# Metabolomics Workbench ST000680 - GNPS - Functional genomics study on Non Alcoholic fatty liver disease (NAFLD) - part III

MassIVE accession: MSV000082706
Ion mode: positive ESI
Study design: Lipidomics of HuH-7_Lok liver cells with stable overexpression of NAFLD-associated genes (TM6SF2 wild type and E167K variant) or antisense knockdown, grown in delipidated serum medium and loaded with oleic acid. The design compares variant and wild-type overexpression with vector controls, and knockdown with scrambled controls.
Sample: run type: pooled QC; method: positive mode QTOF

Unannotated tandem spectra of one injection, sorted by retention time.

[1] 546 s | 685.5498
[183.1738 (2) | 317.2075 (8) | 369.3524 (4) | 411.3447 (16) | 412.3466 (24) | 439.3747 (34) | 440.3792 (61) | 467.4066 (50) | 468.4123 (100) | 495.4403 (10) | 496.4411 (29) | 523.4718 (2) | 524.4756 (5)]

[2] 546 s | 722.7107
[59.0631 (15) | 147.1202 (2) | 369.3534 (26) | 397.2616 (2) | 423.3448 (4) | 425.3640 (10) | 437.3581 (3) | 449.3575 (11) | 451.3615 (2) | 463.3717 (4) | 477.3958 (3) | 521.4529 (4) | 547.4614 (3) | 551.3197 (3) | 561.4988 (3) | 575.5038 (9) | 589.5351 (4) | 607.5566 (7) | 646.6653 (4) | 663.4736 (3) | 673.6351 (4) | 687.6219 (4) | 705.4537 (2) | 705.4900 (11) | 705.5987 (3) | 720.2229 (3) | 720.3233 (2) | 722.7103 (100)]

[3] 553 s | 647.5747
[135.1160 (1) | 149.1307 (1) | 161.1346 (1) | 233.2301 (1) | 279.2324 (5) | 341.3173 (1) | 359.2979 (3) | 367.3398 (1) | 369.3523 (12) | 371.2930 (2) | 373.3049 (1) | 385.3207 (1) | 439.3560 (1) | 439.3745 (1) | 449.4169 (1) | 451.4214 (1) | 535.4391 (1) | 549.4629 (1) | 640.6217 (1) | 645.5378 (1) | 647.5756 (100)]

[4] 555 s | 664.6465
[135.1172 (1) | 147.1161 (2) | 161.1324 (2) | 175.1474 (1) | 215.1795 (1) | 243.2124 (2) | 257.2256 (1) | 259.2458 (1) | 273.2566 (1) | 279.2287 (1) | 287.2789 (1) | 367.3343 (10) | 369.3509 (86) | 383.1370 (1) | 384.1459 (2) | 384.3361 (1) | 439.2014 (3) | 440.2077 (5) | 495.2648 (6) | 496.2669 (16) | 551.3253 (6) | 552.3251 (22) | 607.3855 (3) | 608.3913 (29) | 646.6422 (5) | 647.5761 (15) | 647.6638 (1) | 664.6414 (100)]

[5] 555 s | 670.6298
[239.2304 (2) | 284.2358 (9) | 302.2459 (6) | 313.2721 (17) | 341.2966 (10) | 369.3440 (20) | 397.2950 (1) | 397.3607 (19) | 411.3756 (2) | 425.3331 (2) | 425.4088 (5) | 635.5905 (100) | 635.6219 (17) | 635.6578 (3) | 653.4359 (2) | 664.6500 (5)]

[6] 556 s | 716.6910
[59.0622 (12) | 575.4984 (1) | 609.2465 (1) | 639.6192 (2) | 699.5859 (3) | 699.6171 (1) | 716.6894 (100)]

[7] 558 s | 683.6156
[135.1174 (2) | 147.1149 (3) | 148.1226 (2) | 149.1310 (1) | 161.1324 (3) | 162.1393 (2) | 176.1463 (1) | 190.1699 (1) | 203.1802 (2) | 215.1828 (2) | 220.2163 (2) | 233.2206 (1) | 243.2086 (2) | 244.2128 (2) | 259.2394 (2) | 260.2511 (1) | 279.2288 (2) | 280.2331 (2) | 287.2749 (2) | 367.3348 (15) | 368.3352 (21) | 369.3506 (72) | 370.3538 (100) | 610.3942 (2) | 647.5828 (1) | 648.5779 (32) | 666.4534 (6) | 666.5983 (2)]

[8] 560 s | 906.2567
[147.0640 (1) | 207.0316 (1) | 221.0839 (4) | 266.9981 (1) | 281.0502 (5) | 295.1020 (1) | 341.0178 (6) | 355.0700 (15) | 369.1197 (1) | 400.9823 (1) | 415.0357 (1) | 429.0882 (22) | 489.0523 (1) | 503.1084 (2) | 577.1293 (1) | 651.1404 (1) | 889.2310 (2) | 906.2569 (100)]

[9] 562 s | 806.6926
[88.1135 (2) | 143.1510 (1) | 184.0711 (7) | 264.2657 (5) | 416.2793 (2) | 495.4350 (10) | 502.4958 (4) | 523.4632 (4) | 523.4894 (1) | 533.4239 (1) | 549.4844 (1) | 551.5100 (1) | 575.4997 (23) | 577.5125 (10) | 603.5349 (2) | 623.4966 (2) | 702.6002 (4) | 721.4587 (2) | 721.4882 (1) | 743.4353 (2) | 743.4573 (1) | 747.4664 (1) | 747.4941 (2) | 771.4221 (1) | 771.7691 (1) | 788.7176 (1) | 789.6514 (4) | 806.6992 (100)]

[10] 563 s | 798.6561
[149.0235 (4) | 161.1299 (3) | 167.0326 (2) | 184.0728 (2) | 279.1565 (3) | 391.2831 (20) | 408.3186 (1) | 499.3665 (2) | 501.3922 (9) | 520.5010 (2) | 525.3889 (14) | 527.4039 (3) | 527.4281 (1) | 547.4802 (1) | 575.4965 (42) | 577.5145 (1) | 577.5424 (1) | 680.6031 (3) | 680.6555 (3) | 713.5664 (2) | 713.6026 (3) | 738.4092 (1) | 747.5289 (1) | 780.5524 (1) | 780.5742 (3) | 798.6565 (100)]

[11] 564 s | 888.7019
[179.1424 (2) | 277.2162 (7) | 285.2202 (2) | 551.4981 (8) | 567.4365 (1) | 569.4553 (7) | 573.4896 (2) | 575.5009 (13) | 577.5137 (34) | 587.4706 (2) | 589.4807 (66) | 591.4929 (41) | 597.4862 (4) | 601.5157 (28) | 603.5319 (7) | 615.4968 (52) | 617.5057 (3) | 623.5039 (1) | 853.7221 (18) | 871.7349 (100)]

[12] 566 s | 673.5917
[95.0865 (1) | 109.1012 (1) | 147.1147 (3) | 149.1290 (1) | 161.1322 (4) | 165.1691 (1) | 175.1487 (2) | 189.1618 (2) | 203.1759 (1) | 215.1728 (1) | 217.1914 (1) | 243.2109 (2) | 247.2512 (1) | 257.2237 (2) | 259.2362 (2) | 261.2596 (1) | 271.2497 (1) | 287.2726 (2) | 299.2751 (1) | 305.0825 (1) | 305.2444 (8) | 367.3344 (12) | 369.3508 (69) | 371.3577 (1) | 561.4694 (1) | 561.4864 (1) | 655.5938 (1) | 673.5898 (100)]

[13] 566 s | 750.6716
[88.1127 (21) | 451.3695 (1) | 451.3885 (1) | 453.3894 (5) | 465.3999 (1) | 467.4063 (1) | 477.3930 (3) | 477.4258 (1) | 479.4047 (1) | 491.4077 (2) | 493.4262 (1) | 533.4521 (1) | 549.4775 (1) | 561.4827 (2) | 561.5204 (1) | 563.4914 (1) | 575.5017 (3) | 589.5189 (1) | 709.3709 (1) | 748.2806 (1) | 750.6675 (100)]

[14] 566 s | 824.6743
[184.0698 (2) | 282.2709 (1) | 308.2896 (1) | 369.3477 (2) | 479.4007 (1) | 479.4170 (5) | 505.4385 (2) | 520.5031 (6) | 520.5242 (1) | 525.3909 (4) | 527.4141 (7) | 529.4409 (3) | 537.4797 (3) | 549.4812 (2) | 551.3985 (1) | 551.5344 (2) | 601.4951 (8) | 601.5172 (14) | 601.5423 (4) | 757.7484 (2) | 789.7538 (3) | 806.5427 (2) | 824.6706 (100)]

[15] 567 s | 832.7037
[184.0692 (1) | 221.0790 (2) | 267.0023 (4) | 281.0486 (1) | 341.0139 (1) | 355.0628 (2) | 355.0747 (4) | 368.3448 (1) | 501.0944 (1) | 521.4513 (8) | 521.4739 (5) | 523.4690 (22) | 535.4481 (1) | 547.4533 (2) | 549.4867 (2) | 559.4081 (1) | 573.4871 (1) | 575.4956 (3) | 575.5143 (1) | 587.4689 (1) | 601.5141 (26) | 603.5467 (10) | 725.3537 (2) | 772.5411 (2) | 773.4907 (5) | 815.6689 (15) | 815.7601 (3) | 832.6998 (100)]

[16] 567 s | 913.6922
[549.4944 (2) | 577.5149 (3) | 577.5371 (2) | 578.4953 (4) | 600.5012 (3) | 602.5256 (1) | 604.5229 (2) | 613.4664 (4) | 614.4710 (1) | 614.4998 (3) | 615.4915 (3) | 624.5046 (1) | 639.4824 (1) | 639.5139 (2) | 640.5120 (3) | 717.6331 (1) | 743.6049 (2) | 828.5484 (3) | 853.5202 (2) | 878.6891 (1) | 878.7244 (4) | 878.7578 (4) | 895.7427 (6) | 895.8061 (2) | 896.7365 (14) | 896.7816 (2) | 897.7482 (1) | 913.6865 (100)]

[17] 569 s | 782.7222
[88.1126 (27) | 184.0731 (67) | 495.4336 (10) | 509.4055 (14) | 523.4602 (8) | 523.4756 (5) | 551.5026 (100) | 599.5011 (22) | 723.5026 (5) | 746.4373 (5) | 747.5999 (7) | 747.6332 (5) | 765.6387 (22) | 780.0609 (7)]

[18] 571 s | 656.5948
[121.0984 (1) | 135.1176 (1) | 147.1176 (2) | 149.1318 (1) | 161.1278 (2) | 203.1794 (1) | 215.1828 (1) | 219.2166 (1) | 233.2212 (2) | 243.2056 (2) | 253.2111 (2) | 271.2296 (6) | 297.0103 (1) | 309.0452 (2) | 369.3495 (100) | 439.3688 (2) | 549.2914 (1) | 591.3900 (1) | 621.4351 (1) | 639.5815 (10) | 639.6382 (1) | 656.5959 (28)]

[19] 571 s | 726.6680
[88.1137 (22) | 97.1041 (4) | 109.1057 (8) | 183.1720 (4) | 439.3651 (9) | 439.3786 (4) | 453.3890 (69) | 467.4085 (91) | 481.4193 (90) | 495.4254 (11) | 495.4459 (11) | 508.4324 (7) | 509.4549 (100) | 523.4714 (18) | 537.4864 (44) | 667.4979 (7) | 685.4274 (82) | 691.6984 (10)]

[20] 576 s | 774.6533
[161.1241 (1) | 161.1377 (2) | 184.0735 (3) | 494.4263 (2) | 501.3811 (22) | 501.4038 (6) | 501.4239 (1) | 551.5010 (46) | 601.5109 (2) | 601.5351 (1) | 715.4606 (4) | 774.6649 (100)]

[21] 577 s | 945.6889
[599.4916 (7) | 607.5341 (6) | 607.5687 (10) | 608.5653 (17) | 617.4484 (5) | 628.5427 (5) | 910.7946 (100) | 927.8358 (4) | 928.8894 (5)]

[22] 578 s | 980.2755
[147.0656 (1) | 207.0316 (1) | 221.0838 (4) | 266.9986 (1) | 281.0510 (9) | 295.1029 (2) | 341.0170 (5) | 355.0695 (9) | 369.1219 (1) | 400.9853 (1) | 415.0344 (3) | 429.0880 (14) | 503.1059 (12) | 963.2475 (3) | 980.2742 (100)]

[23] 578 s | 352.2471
[74.0990 (100) | 86.0978 (1) | 88.1154 (2) | 265.1703 (3) | 335.2984 (2) | 352.2484 (42)]

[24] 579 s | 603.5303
[67.0551 (2) | 69.0742 (1) | 83.0841 (2) | 247.2397 (1) | 585.5712 (5) | 603.5391 (100)]

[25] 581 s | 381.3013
[60.0870 (1) | 102.1282 (100) | 103.1315 (32) | 220.9182 (2) | 260.9577 (4)]

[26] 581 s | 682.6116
[147.1189 (4) | 149.1346 (2) | 161.1306 (2) | 175.1547 (2) | 205.1910 (2) | 229.1925 (2) | 243.2119 (3) | 273.2514 (5) | 279.2311 (2) | 297.2396 (17) | 367.3393 (6) | 369.3508 (100) | 441.2143 (4) | 496.2672 (5) | 497.2669 (9) | 552.3356 (2) | 553.3270 (7) | 553.3459 (5) | 608.3864 (3) | 608.4015 (2) | 609.3912 (16) | 647.6495 (4) | 664.4947 (2) | 665.4126 (3) | 665.4562 (65) | 665.5964 (16) | 665.6398 (6) | 682.6116 (40)]

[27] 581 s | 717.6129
[123.1110 (3) | 147.1120 (1) | 149.1295 (1) | 184.0678 (4) | 287.2752 (5) | 349.2606 (1) | 367.3381 (2) | 369.3452 (27) | 369.3800 (6) | 610.2280 (4) | 652.3370 (4) | 699.6519 (1) | 700.5276 (2) | 700.5781 (1) | 717.6133 (100)]

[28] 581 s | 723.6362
[59.0616 (7) | 495.2647 (3) | 551.3171 (1) | 551.3336 (9) | 607.3864 (37) | 663.4504 (100) | 664.4438 (8) | 670.7162 (4) | 706.7463 (2)]

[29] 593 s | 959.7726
[59.0625 (12) | 573.4805 (2) | 597.5144 (3) | 601.5170 (2) | 664.4574 (12) | 681.4883 (6) | 798.6674 (3) | 823.6985 (4) | 827.6611 (4) | 839.6237 (2) | 874.6913 (34) | 874.7222 (11) | 882.5552 (5) | 899.6832 (100) | 900.6334 (4) | 900.6775 (4) | 900.7005 (5) | 901.7081 (30) | 915.6725 (2)]

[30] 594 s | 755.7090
[453.4019 (4) | 454.3971 (6) | 467.4085 (11) | 468.4124 (26) | 481.4232 (56) | 482.4261 (100) | 495.4436 (55) | 496.4420 (99) | 509.4510 (36) | 510.4602 (93) | 523.4478 (4) | 523.4692 (6) | 524.4740 (23) | 537.4849 (36) | 538.4905 (82) | 551.4955 (7) | 552.5096 (13) | 565.5045 (6) | 565.5295 (7) | 566.5142 (18) | 566.5539 (4) | 580.5435 (3) | 753.2668 (4)]
